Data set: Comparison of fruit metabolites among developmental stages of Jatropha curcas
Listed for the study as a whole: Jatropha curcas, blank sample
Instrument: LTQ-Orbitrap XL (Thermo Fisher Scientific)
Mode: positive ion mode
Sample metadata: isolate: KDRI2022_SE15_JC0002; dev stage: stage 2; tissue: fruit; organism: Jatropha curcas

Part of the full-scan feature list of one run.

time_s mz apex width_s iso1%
1006 261.055 6.4e4 10 -
1008 223.107 4.8e5 10 10
1008 243.094 9.6e4 10 -
1008 448.228 6.6e4 9 -
1008 757.197 6.5e4 8 -
1008 590.584 6.4e4 19 42
1010 395.156 6.5e5 10 18
1010 177.034 4.8e5 15 8
1010 818.104 4.7e5 92 -
1010 503.282 7.1e4 7 -
1010 352.063 6.6e4 9 -
1010 235.174 6.4e4 28 -
1012 271.790 4.3e5 9 45
1012 274.092 1.6e5 9 -
1012 229.070 1.3e5 7 -
1012 302.207 1.0e5 11 -
1014 407.181 2.2e5 9 54
1014 374.228 1.8e5 9 21
1014 187.144 7.0e4 7 -
1016 444.106 3.8e5 7 19
1016 267.134 2.7e5 7 -
1018 537.208 9.1e4 7 -
1018 158.154 6.4e4 9 -
1019 130.008 2.7e5 113 -
1019 611.160 1.3e5 11 28
1019 629.171 1.1e5 9 23
1021 237.123 2.9e5 8 -
1021 235.144 2.5e5 9 -
1021 485.092 9.2e4 11 25
1021 342.175 7.1e4 8 -
1025 308.676 9.7e4 11 47
1027 523.102 2.9e5 9 24
1027 1013.271 2.6e5 9 66
1027 905.271 2.4e5 5 41
1027 285.097 2.1e5 9 -
1027 922.297 1.8e5 7 -
1027 435.128 1.7e5 9 19
1027 470.165 1.3e5 9 26
1027 669.124 9.1e4 14 35
1027 1036.481 8.6e4 9 121
1027 316.060 7.3e4 9 -
1027 929.228 6.3e4 5 -
1028 379.159 4.0e5 9 16
1028 414.197 2.7e5 9 -
1028 397.170 2.3e5 9 17
1028 621.143 1.1e5 26 29
1028 417.118 9.9e4 9 -
1028 135.101 8.8e4 37 -
1028 1068.319 8.8e4 5 -
1028 307.081 8.6e4 9 -
1028 187.108 8.4e4 9 -
1028 319.057 6.7e4 11 -
1028 287.073 6.4e4 9 -
1030 188.070 3.5e5 5 -
1032 803.250 1.8e5 7 42
1032 657.228 1.0e5 9 -
1034 476.260 4.1e5 9 19
1034 295.129 3.6e5 7 14
1034 909.208 1.9e5 7 35
1034 277.118 6.3e4 7 -
1036 316.186 2.4e5 18 18
1036 424.174 1.0e5 7 -
1036 145.086 8.4e4 14 -
1036 132.003 7.5e4 176 -
1036 357.213 6.9e4 24 -
1037 689.182 2.2e5 7 33
1037 300.201 1.5e5 9 -
1037 430.723 1.4e5 7 35
1037 664.171 1.2e5 7 -
1037 613.176 1.1e5 9 31
1037 477.123 8.7e4 8 -
1037 153.017 7.0e4 11 -
1039 1052.457 1.6e5 9 119
1039 599.196 7.1e4 9 -
1039 431.286 6.5e4 9 -
1041 467.081 4.6e5 9 19
1041 282.536 3.2e5 11 23
1041 297.060 2.9e5 9 16
1041 527.061 2.7e5 11 21
1041 507.074 2.7e5 11 21
1041 629.134 2.7e5 8 34
1041 799.156 2.5e5 8 -
1041 171.029 1.9e5 9 -
1041 279.050 1.9e5 9 -
1041 290.523 1.7e5 11 26
1041 504.065 1.6e5 8 37
1041 523.048 1.5e5 11 28
1041 647.145 1.3e5 8 36
1041 993.136 1.1e5 8 -
1041 375.128 1.1e5 8 -
1041 274.548 1.0e5 11 27
1041 555.056 9.9e4 9 25
1041 1093.366 8.8e4 11 67
1041 509.050 8.7e4 11 15
1043 204.086 1.2e5 13 -
1043 299.076 1.2e5 17 -
1045 498.292 2.0e5 10 24
1045 187.144 9.1e4 8 -
1045 656.181 6.9e4 15 31
1047 380.091 2.4e5 10 22
1047 615.191 7.7e4 12 -
1049 300.191 1.5e5 17 14
1049 1145.115 1.1e5 15 41
1049 411.700 6.8e4 17 -
1051 623.087 7.4e4 25 -
1053 580.165 1.1e5 8 -
1053 374.228 9.4e4 10 -
1053 346.149 9.1e4 8 -
1053 958.115 8.3e4 16 49
1055 398.201 3.0e5 10 20
1055 629.170 8.9e4 12 34
1056 302.207 1.5e5 10 -
1056 544.297 8.9e4 8 -
1058 153.127 4.5e5 8 8
1058 397.087 2.5e5 10 19
1058 351.201 2.5e5 8 -
1058 333.190 1.4e5 8 -
1058 420.114 1.2e5 10 -
1060 395.112 3.2e5 8 13
1060 275.120 2.9e5 10 28
1060 316.223 2.6e5 10 14
1060 117.091 2.4e5 10 -
1060 347.131 2.0e5 10 -
1060 649.290 1.2e5 8 -
1060 202.565 1.1e5 8 -
1060 349.107 9.7e4 8 -
1060 363.105 8.2e4 8 -
1060 295.165 6.8e4 10 -
1060 235.117 6.7e4 8 -
1060 127.075 6.5e4 12 -
1060 210.551 6.4e4 10 -
1063 497.092 4.5e5 18 19
1063 234.133 1.4e5 10 -
1063 583.165 1.2e5 10 -
1063 178.134 9.3e4 10 -
1063 286.176 7.7e4 18 -
1065 127.039 5.0e5 8 5
1065 611.160 1.8e5 19 29
1065 346.128 1.4e5 10 -
1065 514.118 6.7e4 16 -
1067 215.013 1.3e5 10 -
1067 320.124 1.1e5 10 -
1067 817.072 9.3e4 27 43
1067 275.070 8.2e4 10 -
1068 332.181 3.2e5 7 15
1068 639.082 9.3e4 13 39
1068 235.184 9.2e4 46 -
1068 256.039 8.4e4 11 -
1068 314.171 8.2e4 7 -
1070 398.201 3.9e5 7 15
1070 826.130 2.1e5 9 29
1070 430.208 1.9e5 7 -
1070 265.154 1.6e5 9 20
1070 1004.120 1.2e5 23 44
1070 438.102 7.0e4 9 -
1072 171.149 4.2e5 120 -
1072 1170.110 1.2e5 11 40
1072 595.165 1.0e5 7 -
1072 1154.115 8.7e4 34 -
1072 227.127 8.5e4 9 -
1074 983.062 1.9e5 13 46
1074 799.061 1.1e5 31 -
1074 261.054 7.1e4 9 -
1076 727.207 7.0e4 11 32
1080 295.138 6.0e5 8 15
1080 319.096 2.6e5 9 15
1080 163.060 1.8e5 11 -
1080 317.120 1.3e5 9 -
1080 187.559 1.1e5 9 -
1080 1416.178 1.1e5 9 56
1080 359.228 1.0e5 9 -
1080 302.207 8.4e4 8 -
1080 333.094 7.4e4 8 -
1080 365.102 6.4e4 9 -
1082 665.097 9.7e4 24 25
1082 700.135 9.0e4 23 32
1083 647.087 5.8e5 11 34
1083 682.124 2.9e5 11 31
1083 915.109 1.3e5 10 56
1083 160.075 1.2e5 9 -
1083 312.144 6.5e4 11 -
1085 967.067 2.1e5 37 45
1085 153.127 8.9e4 19 -
1085 319.151 7.1e4 10 -
1085 545.943 6.9e4 52 -
1087 599.777 7.8e4 9 41
1087 171.034 6.6e4 161 -
1089 177.034 4.5e5 90 -
1089 654.130 3.1e5 9 29
1089 174.149 1.8e5 9 -
1089 180.102 7.1e4 9 -
1091 988.126 1.8e5 28 51
1091 328.223 1.5e5 16 20
1091 292.129 9.9e4 9 -
1091 399.165 9.3e4 9 -
1091 434.201 6.5e4 9 -
1093 193.086 1.5e5 9 -
1093 390.175 9.8e4 9 -
1094 653.129 2.5e5 13 -
1094 674.335 1.4e5 8 27
